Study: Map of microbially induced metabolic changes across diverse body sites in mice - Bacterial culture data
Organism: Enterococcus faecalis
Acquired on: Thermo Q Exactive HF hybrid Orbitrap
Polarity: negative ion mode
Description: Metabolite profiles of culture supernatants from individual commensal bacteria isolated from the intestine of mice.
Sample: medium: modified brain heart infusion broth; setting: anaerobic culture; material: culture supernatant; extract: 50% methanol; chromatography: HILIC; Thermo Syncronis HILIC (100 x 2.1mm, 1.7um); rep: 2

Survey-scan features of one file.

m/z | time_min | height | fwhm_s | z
145.098 | 8.62 | 4.0e6 | 3 | -
131.082 | 8.62 | 1.6e6 | 2 | -
202.928 | 8.62 | 3.5e5 | 11 | -
345.213 | 8.62 | 2.7e5 | 3 | 1
255.109 | 8.62 | 2.7e5 | 4 | 1
251.114 | 8.62 | 2.6e5 | 3 | -
119.034 | 8.62 | 2.1e5 | 4 | 1
300.040 | 8.62 | 1.8e5 | 4 | -
158.938 | 8.62 | 1.4e5 | 9 | -
225.098 | 8.64 | 1.0e6 | 3 | 1
331.197 | 8.64 | 2.7e5 | 3 | 1
264.145 | 8.64 | 1.9e5 | 3 | -
242.150 | 8.64 | 1.6e5 | 3 | -
677.335 | 8.65 | 1.6e5 | 3 | 1
171.946 | 8.66 | 3.4e5 | 7 | 1
384.224 | 8.66 | 3.2e5 | 3 | 1
241.093 | 8.66 | 2.7e5 | 2 | -
91.003 | 8.67 | 4.6e5 | 8 | -
216.134 | 8.67 | 3.7e5 | 3 | 1
246.145 | 8.67 | 2.8e5 | 2 | 1
202.119 | 8.69 | 2.3e5 | 3 | -
239.015 | 8.69 | 1.9e5 | 3 | 1
307.150 | 8.69 | 1.3e5 | 5 | 1
100.933 | 8.70 | 2.9e6 | 7 | -
115.920 | 8.70 | 2.6e6 | 7 | -
158.978 | 8.70 | 1.6e6 | 3 | 1
144.923 | 8.70 | 1.5e6 | 6 | -
99.925 | 8.70 | 4.9e5 | 23 | -
101.933 | 8.70 | 3.2e5 | 7 | 1
116.920 | 8.70 | 2.8e5 | 7 | 1
232.129 | 8.70 | 2.4e5 | 3 | -
173.925 | 8.70 | 2.3e5 | 6 | 1
130.983 | 8.70 | 1.9e5 | 3 | 1
159.979 | 8.70 | 1.9e5 | 3 | 1
145.923 | 8.70 | 1.7e5 | 6 | 1
98.939 | 8.70 | 1.4e5 | 22 | 1
113.926 | 8.70 | 1.3e5 | 7 | -
201.957 | 8.71 | 1.4e5 | 6 | 1
96.969 | 8.76 | 1.0e7 | 5 | 1
78.959 | 8.76 | 3.8e6 | 6 | -
196.894 | 8.76 | 2.1e6 | 4 | -
231.931 | 8.76 | 1.5e6 | 4 | 1
194.946 | 8.76 | 7.5e5 | 4 | -
187.941 | 8.76 | 3.6e5 | 4 | 1
176.935 | 8.76 | 3.3e5 | 4 | -
197.894 | 8.76 | 2.2e5 | 4 | 1
164.956 | 8.76 | 2.1e5 | 7 | -
232.931 | 8.76 | 1.7e5 | 4 | 1
178.883 | 8.76 | 1.5e5 | 4 | -
191.019 | 8.77 | 2.2e5 | 5 | 1
119.034 | 8.77 | 2.0e5 | 7 | 1
126.904 | 8.78 | 5.5e5 | 8 | -
226.926 | 8.78 | 3.0e5 | 4 | 1
174.955 | 8.80 | 3.7e6 | 7 | 1
179.055 | 8.80 | 2.7e5 | 7 | 1
146.961 | 8.80 | 1.5e5 | 7 | -
194.905 | 8.80 | 1.5e5 | 7 | -
116.928 | 8.81 | 8.6e5 | 87 | -
171.946 | 8.92 | 1.9e5 | 20 | 1
201.957 | 8.92 | 1.4e5 | 26 | -
243.967 | 8.92 | 1.3e5 | 20 | -
100.933 | 9.02 | 3.3e6 | 82 | -
115.920 | 9.02 | 3.0e6 | 83 | -
91.003 | 9.02 | 5.0e5 | 17 | -
101.933 | 9.02 | 3.5e5 | 81 | -
116.920 | 9.02 | 3.4e5 | 81 | -
98.939 | 9.02 | 1.7e5 | 81 | -
113.926 | 9.02 | 1.5e5 | 83 | -
144.923 | 9.16 | 1.9e6 | 93 | -
99.925 | 9.16 | 6.1e5 | 82 | 1
145.923 | 9.16 | 2.2e5 | 91 | 1
118.924 | 9.16 | 1.4e5 | 84 | -
157.900 | 9.33 | 1.4e5 | 49 | -
134.894 | 9.67 | 5.8e5 | 109 | -
91.003 | 9.67 | 5.5e5 | 98 | -
136.891 | 9.67 | 1.8e5 | 110 | -
235.925 | 9.79 | 3.3e5 | 103 | -
96.960 | 10.89 | 1.4e5 | 12 | -
